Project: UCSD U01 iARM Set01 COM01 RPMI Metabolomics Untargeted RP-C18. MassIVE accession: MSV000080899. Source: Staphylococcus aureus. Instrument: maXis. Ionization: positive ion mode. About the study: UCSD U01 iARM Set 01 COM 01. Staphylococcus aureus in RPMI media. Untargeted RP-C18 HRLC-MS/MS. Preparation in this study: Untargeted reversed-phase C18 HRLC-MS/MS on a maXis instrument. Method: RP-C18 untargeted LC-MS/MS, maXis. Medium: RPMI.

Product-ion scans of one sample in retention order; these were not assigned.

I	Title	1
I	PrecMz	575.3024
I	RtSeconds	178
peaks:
175.0998(1000);
428.2298(904);
127.0955(662);
217.1437(535);
203.0951(520);
331.1746(520);
245.1398(393);
120.0897(317);
575.3030(272);
183.1593(260)

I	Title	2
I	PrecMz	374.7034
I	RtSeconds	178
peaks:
244.1769(1000);
167.0912(926);
185.1022(437);
147.1222(417);
217.1446(332);
70.0740(208);
233.1066(192);
129.1113(183);
130.0953(176);
120.0896(142)

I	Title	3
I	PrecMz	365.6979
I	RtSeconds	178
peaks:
167.0912(1000);
244.1762(860);
129.1106(559);
110.0801(469);
147.1222(464);
70.0740(357);
217.1429(341);
86.1051(282);
120.0899(250);
294.1825(187)

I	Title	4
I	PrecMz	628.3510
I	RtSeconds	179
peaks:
415.2344(1000);
284.1364(471);
416.2376(244);
155.0910(219);
186.1338(206);
243.1456(157);
197.1392(80);
187.0814(80);
285.1397(76);
244.1771(74)

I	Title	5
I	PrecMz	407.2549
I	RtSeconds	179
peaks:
215.1497(1000);
359.2068(856);
262.1514(845);
86.1051(570);
147.1221(394);
153.1117(393);
129.1114(389);
70.0736(367);
243.1443(344);
213.0974(263)

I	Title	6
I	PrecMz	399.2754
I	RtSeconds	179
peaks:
229.1659(1000);
143.1269(394);
70.0740(378);
201.1343(276);
183.1594(263);
86.1053(258);
129.1117(174);
171.1229(152);
230.1689(141);
110.0800(135)

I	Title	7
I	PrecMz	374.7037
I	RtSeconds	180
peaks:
244.1773(1000);
167.0913(956);
185.1023(438);
147.1223(435);
217.1444(332);
70.0740(253);
130.0953(210);
233.1069(184);
129.1113(177);
120.0900(161)

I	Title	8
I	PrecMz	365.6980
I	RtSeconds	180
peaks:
167.0909(1000);
244.1770(649);
70.0742(348);
147.1228(315);
217.1438(314);
129.1118(277);
120.0888(243);
130.0948(194);
84.0904(186);
110.0804(174)

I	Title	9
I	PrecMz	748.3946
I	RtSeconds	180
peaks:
244.1770(1000);
748.3951(866);
488.3046(380);
217.1443(251);
746.3793(219);
261.1021(218);
245.1799(125);
245.1397(124);
358.1570(115);
489.3075(112)

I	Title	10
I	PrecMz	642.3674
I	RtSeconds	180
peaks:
472.2575(1000);
226.1297(794);
355.1754(387);
473.2604(282);
198.1341(202);
455.2311(157);
357.1909(129);
115.0953(114);
227.1323(107);
375.2023(95)

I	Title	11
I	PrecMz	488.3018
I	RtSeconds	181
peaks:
244.1407(1000);
341.1957(714);
217.1447(604);
120.0897(539);
245.1398(469);
70.0743(315);
147.0860(294);
244.1777(288);
129.1116(223);
86.1049(209)

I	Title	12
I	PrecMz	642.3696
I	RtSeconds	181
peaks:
472.2592(1000);
226.1302(829);
355.1765(384);
473.2620(275);
198.1348(223);
455.2323(159);
357.1918(131);
115.0957(118);
227.1331(108);
375.2032(96)

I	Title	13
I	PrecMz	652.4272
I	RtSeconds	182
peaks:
244.1415(1000);
310.2268(162);
440.2685(160);
169.1440(146);
245.1442(138);
213.1713(124);
197.1396(107);
147.0863(103);
185.1757(67);
409.2979(54)

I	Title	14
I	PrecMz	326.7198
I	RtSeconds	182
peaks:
244.1415(1000);
147.0864(852);
169.1438(728);
70.0742(668);
130.0593(592);
185.1757(589);
86.1053(406);
213.1712(323);
227.1142(298);
72.0900(272)

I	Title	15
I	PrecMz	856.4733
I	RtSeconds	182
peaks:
643.3539(1000);
397.2244(478);
284.1373(471);
644.3567(367);
856.4728(276);
496.2960(261);
369.2289(160);
610.3427(132);
398.2270(103);
709.4137(89)

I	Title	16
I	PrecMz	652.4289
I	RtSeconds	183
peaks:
244.1421(1000);
310.2273(193);
169.1442(189);
440.2691(177);
245.1448(165);
213.1716(162);
147.0865(141);
197.1398(132);
185.1759(87);
409.2989(62)

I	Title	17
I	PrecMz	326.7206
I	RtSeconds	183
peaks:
244.1421(1000);
147.0868(848);
169.1444(750);
185.1762(636);
70.0744(620);
130.0596(567);
86.1055(405);
227.1151(324);
213.1719(323);
72.0901(299)

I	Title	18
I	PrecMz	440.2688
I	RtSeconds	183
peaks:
244.1421(1000);
129.1119(526);
147.0865(477);
136.0855(350);
169.1450(313);
226.1313(285);
70.0741(277);
130.0590(190);
227.1166(167);
86.1054(156)

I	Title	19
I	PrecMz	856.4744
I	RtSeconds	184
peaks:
643.3557(1000);
397.2258(480);
284.1380(478);
644.3583(354);
856.4755(263);
496.2971(254);
369.2300(161);
610.3442(127);
398.2285(106);
709.4164(86)

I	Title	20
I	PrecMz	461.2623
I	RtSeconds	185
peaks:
229.1670(1000);
157.1076(436);
205.1122(241);
230.1701(158);
70.0743(121);
101.0797(45);
158.1108(44);
183.1595(43);
104.0619(38);
233.1083(28)

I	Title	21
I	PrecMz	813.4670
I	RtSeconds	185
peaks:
528.3246(1000);
312.2066(872);
597.3488(610);
217.1303(440);
318.1808(438);
813.4676(324);
529.3276(304);
211.1558(280);
598.3511(220);
183.1604(193)

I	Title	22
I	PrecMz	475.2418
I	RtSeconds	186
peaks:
229.1670(1000);
171.0872(327);
219.0918(203);
230.1701(166);
70.0743(135);
183.1605(57);
153.0761(47);
104.0620(40);
159.0690(38);
172.0903(33)

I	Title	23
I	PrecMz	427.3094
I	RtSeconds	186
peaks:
215.1510(1000);
185.1763(145);
216.1543(138);
70.0745(122);
86.1056(89);
169.1446(48);
72.0898(46);
284.1378(25);
213.1720(23)

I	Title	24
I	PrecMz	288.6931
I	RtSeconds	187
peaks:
110.0806(1000);
223.1675(417);
178.1449(408);
116.0799(219);
251.1633(167);
70.0743(147);
111.0832(60);
224.1705(53);
86.1056(52);
179.1475(52)

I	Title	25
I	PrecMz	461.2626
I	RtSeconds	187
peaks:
229.1671(1000);
157.1079(474);
110.0805(272);
223.1676(263);
205.1120(226);
70.0744(189);
230.1700(169);
251.1624(159);
183.1602(116);
178.1450(97)

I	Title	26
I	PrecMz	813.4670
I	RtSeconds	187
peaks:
528.3246(1000);
312.2071(945);
597.3479(597);
217.1308(484);
318.1812(468);
229.1669(461);
813.4686(347);
211.1559(344);
529.3278(276);
183.1603(229)

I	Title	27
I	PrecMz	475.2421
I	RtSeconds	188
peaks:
229.1673(1000);
171.0874(327);
219.0921(213);
230.1705(159);
70.0744(139);
183.1603(54);
153.0761(49);
104.0622(42);
159.0693(39);
172.0905(32)

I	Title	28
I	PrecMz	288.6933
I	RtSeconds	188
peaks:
110.0807(1000);
223.1678(413);
178.1451(413);
116.0802(218);
251.1634(161);
70.0743(152);
111.0831(58);
86.1058(55);
179.1480(54);
138.0761(49)

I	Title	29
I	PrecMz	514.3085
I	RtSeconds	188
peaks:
229.1673(1000);
230.1706(150);
159.0872(125);
187.0826(118);
70.0744(81);
183.1607(47);
72.0903(33)

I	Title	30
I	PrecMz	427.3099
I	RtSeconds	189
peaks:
215.1505(1000);
70.0745(242);
86.1057(236);
171.1597(235);
185.1766(175);
129.1120(172);
284.1386(166);
183.1606(161);
116.0796(148);
199.1536(140)

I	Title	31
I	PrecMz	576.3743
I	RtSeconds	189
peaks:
223.1679(1000);
251.1638(779);
211.1563(708);
183.1606(612);
110.0807(410);
326.2235(368);
576.3746(209);
178.1452(195);
116.0803(152);
224.1706(145)

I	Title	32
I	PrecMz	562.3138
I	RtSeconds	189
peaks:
229.1674(1000);
185.1035(217);
230.1705(144);
203.1148(134);
104.0622(116);
175.1189(115);
360.2121(84);
70.0745(58);
130.0963(57);
316.1478(52)

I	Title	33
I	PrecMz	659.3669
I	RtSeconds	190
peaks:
245.1269(1000);
217.1458(208);
489.2554(193);
246.1302(131);
268.1793(104);
392.1996(66);
490.2586(63);
70.0745(47);
171.1238(41);
387.2568(40)

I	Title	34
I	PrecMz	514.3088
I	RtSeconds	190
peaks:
229.1673(1000);
230.1703(151);
159.0872(134);
187.0828(129);
70.0746(76);
183.1602(36);
72.0900(33)

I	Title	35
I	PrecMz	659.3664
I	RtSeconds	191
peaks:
245.1268(1000);
217.1459(230);
489.2555(181);
246.1303(134);
268.1793(104);
392.1993(70);
70.0745(59);
490.2584(56);
171.1238(44);
387.2567(39)

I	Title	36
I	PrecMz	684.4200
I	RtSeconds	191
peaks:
230.1263(1000);
243.1471(856);
356.2349(493);
215.1513(154);
455.3067(132);
231.1291(120);
244.1501(118);
357.2377(106);
329.1976(79);
86.1057(76)

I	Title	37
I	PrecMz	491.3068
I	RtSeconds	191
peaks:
229.1674(1000);
136.0858(424);
235.1570(157);
230.1706(155);
70.0745(114);
137.0891(45);
263.1530(38);
183.1603(30);
236.1602(27)

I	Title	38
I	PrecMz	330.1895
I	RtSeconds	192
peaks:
70.0744(1000);
217.1458(751);
120.0903(636);
245.1277(615);
143.1283(419);
171.1243(405);
141.1122(378);
72.0902(375);
169.1082(255);
130.0604(142)

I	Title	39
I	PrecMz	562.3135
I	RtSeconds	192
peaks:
229.1673(1000);
185.1030(216);
203.1144(148);
230.1703(139);
104.0619(116);
175.1185(109);
70.0745(75);
360.2126(65);
130.0963(58);
244.1419(43)

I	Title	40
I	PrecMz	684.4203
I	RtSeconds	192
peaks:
230.1262(1000);
243.1471(943);
356.2347(486);
215.1512(182);
244.1501(127);
455.3065(123);
231.1290(123);
357.2379(107);
86.1057(97);
329.1977(82)

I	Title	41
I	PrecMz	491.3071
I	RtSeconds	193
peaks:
229.1674(1000);
136.0857(473);
235.1568(163);
230.1703(152);
70.0744(135);
263.1530(56);
137.0892(46);
183.1607(33);
236.1597(26)

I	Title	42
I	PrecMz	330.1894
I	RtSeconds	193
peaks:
70.0743(1000);
217.1461(729);
245.1272(667);
120.0908(633);
143.1282(405);
171.1243(361);
72.0903(319);
169.1082(314);
141.1126(303);
84.0535(159)

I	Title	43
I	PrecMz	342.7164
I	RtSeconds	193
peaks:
215.1511(1000);
243.1462(791);
86.1053(773);
70.0743(324);
213.0992(253);
110.0806(203);
230.1238(133);
197.1394(127);
102.0634(124);
185.1763(99)

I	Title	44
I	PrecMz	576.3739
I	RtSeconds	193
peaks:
223.1676(1000);
251.1635(805);
211.1561(718);
183.1606(613);
110.0808(392);
326.2229(352);
576.3745(196);
229.1672(181);
178.1449(180);
116.0800(154)

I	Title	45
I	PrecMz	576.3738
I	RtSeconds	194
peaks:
223.1677(1000);
251.1636(798);
211.1561(767);
183.1606(663);
244.1424(421);
110.0806(408);
326.2229(386);
576.3738(205);
229.1677(191);
245.1283(189)

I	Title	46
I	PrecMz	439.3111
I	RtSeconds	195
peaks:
229.1673(1000);
326.2238(696);
70.0748(255);
183.1609(234);
211.1571(146);
86.1055(145);
327.2263(137);
230.1704(127);
129.1121(92);
244.1796(74)

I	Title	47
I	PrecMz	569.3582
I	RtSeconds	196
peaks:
230.1267(1000);
226.1315(371);
468.2666(364);
339.2194(223);
213.0996(173);
231.1295(125);
70.0746(107);
469.2695(92);
129.1122(92);
133.0711(80)

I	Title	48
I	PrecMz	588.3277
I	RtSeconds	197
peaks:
263.1533(1000);
169.1449(955);
197.1406(728);
326.1874(547);
166.0971(333);
209.1051(255);
588.3276(211);
181.1086(193);
264.1571(185);
70.0745(179)

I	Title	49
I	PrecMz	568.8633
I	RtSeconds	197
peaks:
230.1270(1000);
226.1320(352);
468.2674(347);
339.2200(214);
213.0998(166);
231.1298(125);
70.0747(110);
469.2700(96);
129.1125(92);
133.0712(78)

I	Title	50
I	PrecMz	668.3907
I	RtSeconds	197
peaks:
229.1680(1000);
212.1157(560);
440.2710(496);
230.1712(142);
441.2742(133);
184.1200(118);
201.1358(106);
343.2147(91);
309.1632(75);
326.1878(74)

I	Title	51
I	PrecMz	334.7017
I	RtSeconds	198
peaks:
201.1354(1000);
156.1131(568);
167.0927(553);
70.0748(518);
212.1158(392);
86.1059(382);
229.1679(368);
184.1187(272);
141.1127(268);
125.0810(256)

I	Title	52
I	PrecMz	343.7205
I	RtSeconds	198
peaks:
214.1426(1000);
70.0747(660);
169.1197(628);
186.1473(420);
112.0967(371);
229.1683(320);
197.1151(313);
155.0933(262);
127.0967(237);
157.1189(197)

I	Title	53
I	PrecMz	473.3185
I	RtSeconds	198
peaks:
215.1517(1000);
243.1480(758);
86.1060(657);
229.1685(392);
231.1834(299);
197.1409(146);
244.1500(119);
216.1550(118);
70.0749(113);
102.0643(106)

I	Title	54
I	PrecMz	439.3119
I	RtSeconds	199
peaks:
183.1610(1000);
211.1569(869);
229.1684(372);
70.0749(191);
116.0806(180);
86.1058(145);
212.1603(126);
184.1642(121);
326.2246(117);
324.2452(102)

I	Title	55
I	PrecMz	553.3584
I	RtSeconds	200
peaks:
326.2243(1000);
229.1680(776);
200.1519(281);
327.2271(205);
230.1712(97);
228.1483(94);
186.1357(83);
70.0748(71);
110.0814(57);
86.1059(56)

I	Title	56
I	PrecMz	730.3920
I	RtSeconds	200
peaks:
730.3927(1000);
244.1798(923);
217.1468(224);
340.1501(193);
488.3102(134);
226.1685(130);
245.1827(117);
147.1238(102);
70.0749(91);
129.1126(57)

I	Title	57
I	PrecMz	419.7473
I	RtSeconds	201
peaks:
155.0929(1000);
230.1272(795);
217.1468(579);
183.1614(541);
70.0749(483);
337.2406(382);
245.1424(354);
213.1003(286);
252.1485(264);
399.2230(238)

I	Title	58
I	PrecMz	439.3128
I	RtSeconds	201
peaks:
183.1614(1000);
211.1572(877);
229.1681(476);
70.0749(215);
116.0809(213);
86.1064(162);
326.2240(162);
212.1609(131);
184.1644(127);
324.2450(98)

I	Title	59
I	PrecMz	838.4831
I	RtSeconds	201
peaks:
838.4838(1000);
594.3521(991);
365.2367(587);
337.2408(483);
595.3546(341);
230.1271(274);
609.3676(271);
366.2402(127);
245.1427(122);
252.1485(114)

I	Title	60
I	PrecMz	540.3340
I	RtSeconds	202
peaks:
215.1524(1000);
200.1523(784);
155.1296(227);
308.2140(168);
409.2649(156);
86.1062(149);
537.3282(144);
183.1254(142);
70.0749(136);
216.1555(132)

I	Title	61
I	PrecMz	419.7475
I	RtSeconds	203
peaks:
155.0930(1000);
230.1274(808);
217.1474(695);
183.1615(520);
337.2418(446);
70.0750(440);
245.1427(348);
213.1002(303);
252.1492(250);
399.2238(198)

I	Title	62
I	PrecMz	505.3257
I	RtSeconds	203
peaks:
229.1683(1000);
136.0865(392);
230.1714(150);
249.1737(146);
70.0749(139);
86.1059(92);
183.1617(74);
110.0813(56);
212.1159(48);
201.1358(41)

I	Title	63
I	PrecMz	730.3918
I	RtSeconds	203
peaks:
244.1798(1000);
730.3930(954);
217.1464(246);
340.1501(214);
488.3101(137);
226.1686(136);
245.1830(131);
70.0748(110);
147.1236(109);
245.1422(80)

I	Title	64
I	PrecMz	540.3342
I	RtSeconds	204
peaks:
215.1523(1000);
200.1521(757);
155.1295(215);
308.2131(183);
70.0748(165);
86.1060(163);
409.2648(157);
183.1247(150);
216.1555(136);
537.3285(135)

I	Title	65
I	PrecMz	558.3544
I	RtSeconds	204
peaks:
360.2104(1000);
263.1541(854);
361.2138(249);
264.1573(149);
171.1613(75);
70.0750(62);
199.1568(52);
126.0652(48);
195.1255(47);
362.2160(26)

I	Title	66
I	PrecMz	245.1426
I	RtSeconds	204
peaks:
154.0848(1000);
120.0906(737);
98.0700(158);
172.1236(157);
153.0777(115);
70.0745(91);
245.1428(80);
217.1478(71);
103.0641(60);
155.0876(55)

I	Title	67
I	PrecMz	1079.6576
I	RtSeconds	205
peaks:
852.5209(1000);
1079.6588(941);
853.5243(421);
865.5168(304);
638.3803(289);
866.5168(152);
308.2130(144);
854.5270(117);
409.2650(105);
537.3286(97)

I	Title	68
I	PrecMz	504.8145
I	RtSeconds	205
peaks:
230.1275(1000);
226.1324(517);
468.2684(378);
339.2205(299);
213.1005(249);
70.0748(198);
325.2048(183);
197.1414(165);
231.1300(138);
438.2923(136)

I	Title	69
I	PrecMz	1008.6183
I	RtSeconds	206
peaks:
779.5026(1000);
1008.6190(959);
680.4296(637);
780.5056(442);
567.3407(335);
681.4327(237);
468.2682(157);
581.3575(141);
781.5092(105);
230.1275(104)

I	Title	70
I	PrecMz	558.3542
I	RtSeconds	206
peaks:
360.2107(1000);
263.1541(935);
361.2134(257);
264.1576(161);
70.0750(86);
171.1612(84);
195.1260(52);
126.0654(52);
199.1568(51);
229.1689(44)

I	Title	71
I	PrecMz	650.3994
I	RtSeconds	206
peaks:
230.1273(1000);
244.1442(323);
226.1327(277);
468.2682(214);
70.0745(149);
213.0998(145);
339.2208(140);
231.1309(130);
129.1127(121);
428.2339(114)

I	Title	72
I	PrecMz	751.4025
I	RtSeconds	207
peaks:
489.2593(1000);
751.4030(959);
263.1546(804);
326.1893(586);
261.1391(552);
233.1430(333);
360.2116(315);
490.2626(282);
197.1418(253);
166.0984(234)

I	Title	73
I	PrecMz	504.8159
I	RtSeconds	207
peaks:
230.1281(1000);
226.1328(672);
468.2687(371);
339.2214(327);
213.1006(288);
70.0749(287);
325.2050(194);
229.1694(191);
197.1412(169);
198.1376(161)

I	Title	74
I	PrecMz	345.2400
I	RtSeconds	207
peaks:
110.0814(1000);
223.1696(756);
251.1653(483);
178.1464(409);
70.0752(212);
229.1689(139);
224.1719(88);
183.1614(72);
206.1426(70);
138.0771(70)

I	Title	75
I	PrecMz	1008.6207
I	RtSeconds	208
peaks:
779.5045(1000);
1008.6204(867);
680.4308(622);
780.5071(436);
567.3422(344);
681.4334(237);
468.2690(172);
581.3570(133);
438.2933(124);
230.1276(119)

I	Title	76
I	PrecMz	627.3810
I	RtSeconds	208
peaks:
383.2492(1000);
229.1690(782);
286.1926(394);
155.0934(233);
384.2525(232);
217.1474(225);
627.3801(199);
245.1434(197);
527.8271(121);
230.1723(113)

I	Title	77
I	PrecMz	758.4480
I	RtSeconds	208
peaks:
344.2022(1000);
588.3347(382);
227.1178(243);
345.2049(188);
217.1483(179);
589.3372(145);
245.1438(136);
758.4487(119);
268.1825(115);
491.2768(86)

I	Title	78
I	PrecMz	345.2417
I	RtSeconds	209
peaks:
110.0821(1000);
223.1707(747);
251.1665(458);
178.1475(372);
70.0752(206);
229.1701(143);
224.1732(86);
138.0775(75);
206.1435(74);
86.1067(59)

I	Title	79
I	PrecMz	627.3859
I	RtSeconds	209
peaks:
383.2510(1000);
229.1701(783);
286.1938(417);
217.1479(242);
384.2539(233);
155.0940(216);
245.1441(203);
627.3836(199);
530.3257(104);
230.1729(104)

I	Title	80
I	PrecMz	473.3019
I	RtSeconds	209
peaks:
229.1702(1000);
217.1484(389);
70.0752(244);
120.0922(157);
230.1733(151);
245.1462(133);
183.1624(116);
218.1525(79);
376.2419(60);
211.1587(56)

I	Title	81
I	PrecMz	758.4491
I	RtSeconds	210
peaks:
344.2027(1000);
588.3354(370);
227.1182(242);
345.2055(182);
217.1487(177);
589.3383(139);
245.1443(136);
758.4496(115);
268.1829(114);
491.2779(85)

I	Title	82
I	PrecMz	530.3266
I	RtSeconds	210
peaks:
229.1705(1000);
155.0943(491);
127.0981(304);
230.1736(146);
70.0754(80);
284.1571(72);
120.0920(65);
302.1690(62);
156.0973(44);
376.2455(39)

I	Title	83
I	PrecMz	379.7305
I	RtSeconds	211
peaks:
217.1489(1000);
70.0757(548);
245.1444(401);
120.0919(333);
199.1224(312);
143.1303(298);
72.0910(287);
227.1186(273);
171.1260(241);
118.0976(186)

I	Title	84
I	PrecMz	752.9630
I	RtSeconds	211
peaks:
344.2023(1000);
588.3351(354);
215.1542(290);
227.1182(244);
217.1489(183);
245.1441(137);
340.1818(136);
268.1833(118);
453.2715(112);
489.2618(97)

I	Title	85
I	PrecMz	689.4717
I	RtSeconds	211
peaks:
229.1705(1000);
251.1670(448);
223.1705(353);
689.4723(334);
439.3168(219);
110.0821(148);
211.1591(144);
461.3132(137);
183.1635(108);
230.1732(106)

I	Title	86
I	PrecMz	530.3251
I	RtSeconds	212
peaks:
229.1699(1000);
155.0939(511);
127.0978(340);
230.1729(143);
70.0753(99);
284.1555(76);
120.0917(69);
302.1682(57);
156.0968(48);
376.2445(37)

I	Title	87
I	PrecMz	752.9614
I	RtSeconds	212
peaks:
344.2015(1000);
215.1535(875);
340.1812(377);
588.3335(355);
453.2701(305);
227.1177(258);
653.3958(253);
638.3826(217);
226.1335(196);
217.1484(193)

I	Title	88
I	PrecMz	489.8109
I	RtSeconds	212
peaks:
229.1696(1000);
340.1816(767);
226.1338(665);
326.2267(532);
173.1414(521);
453.2702(261);
70.0754(255);
86.1068(197);
198.1372(149);
341.1833(148)

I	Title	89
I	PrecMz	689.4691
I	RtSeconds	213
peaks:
229.1695(1000);
251.1657(434);
223.1698(316);
689.4701(284);
439.3145(202);
183.1620(187);
211.1586(187);
110.0818(135);
461.3122(134);
230.1726(122)

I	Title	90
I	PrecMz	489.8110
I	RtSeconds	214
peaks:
229.1698(1000);
340.1815(684);
326.2266(557);
226.1338(524);
173.1413(493);
453.2713(240);
70.0752(212);
86.1064(198);
198.1378(164);
230.1732(145)

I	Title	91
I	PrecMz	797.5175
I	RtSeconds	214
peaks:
797.5179(1000);
567.3439(473);
468.2722(311);
325.2068(285);
226.1339(283);
680.4321(282);
438.2952(234);
339.2227(207);
230.1288(207);
698.4426(167)

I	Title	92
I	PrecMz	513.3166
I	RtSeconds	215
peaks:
245.1315(1000);
342.2023(415);
455.2917(385);
171.1627(326);
217.1489(257);
120.0922(250);
427.2950(185);
472.3189(174);
70.0755(151);
195.1273(150)

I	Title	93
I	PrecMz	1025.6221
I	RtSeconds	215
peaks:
827.4755(1000);
1025.6229(628);
828.4782(433);
781.5036(392);
583.3563(314);
782.5068(177);
829.4815(109);
584.3594(106);
455.2915(95);
653.4382(80)

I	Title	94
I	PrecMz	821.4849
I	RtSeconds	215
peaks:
437.2287(1000);
215.1544(886);
409.2325(491);
550.3184(449);
272.1783(422);
169.1468(418);
338.1554(416);
385.2679(353);
607.3427(330);
581.3986(269)

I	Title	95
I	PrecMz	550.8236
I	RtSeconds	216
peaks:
230.1295(1000);
337.2444(407);
136.0876(371);
155.0947(292);
365.2404(240);
183.1630(237);
217.1488(208);
235.1601(195);
213.1024(191);
70.0755(174)

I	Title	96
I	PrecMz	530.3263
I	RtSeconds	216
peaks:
229.1705(1000);
155.0947(483);
127.0981(302);
230.1739(141);
70.0754(91);
284.1482(90);
120.0919(70);
302.1696(59);
183.1633(47);
186.1376(43)

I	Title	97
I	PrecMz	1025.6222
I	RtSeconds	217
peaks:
827.4752(1000);
1025.6229(591);
828.4785(433);
781.5036(386);
583.3561(329);
782.5068(175);
829.4813(108);
584.3588(106);
455.2912(102);
653.4377(80)

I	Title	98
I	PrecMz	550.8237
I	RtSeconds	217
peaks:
230.1295(1000);
337.2442(424);
136.0876(395);
155.0943(313);
183.1633(250);
365.2402(247);
217.1489(232);
235.1604(224);
70.0755(193);
213.1025(188)

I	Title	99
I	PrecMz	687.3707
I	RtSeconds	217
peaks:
229.1707(1000);
217.0974(267);
534.2497(231);
212.1179(199);
440.2756(168);
230.1739(138);
288.1385(103);
167.0947(100);
70.0756(96);
309.1647(93)

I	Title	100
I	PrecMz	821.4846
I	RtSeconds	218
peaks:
437.2284(1000);
215.1543(978);
409.2323(515);
169.1470(501);
272.1782(464);
550.3187(424);
338.1555(396);
385.2674(365);
607.3420(310);
581.3984(242)
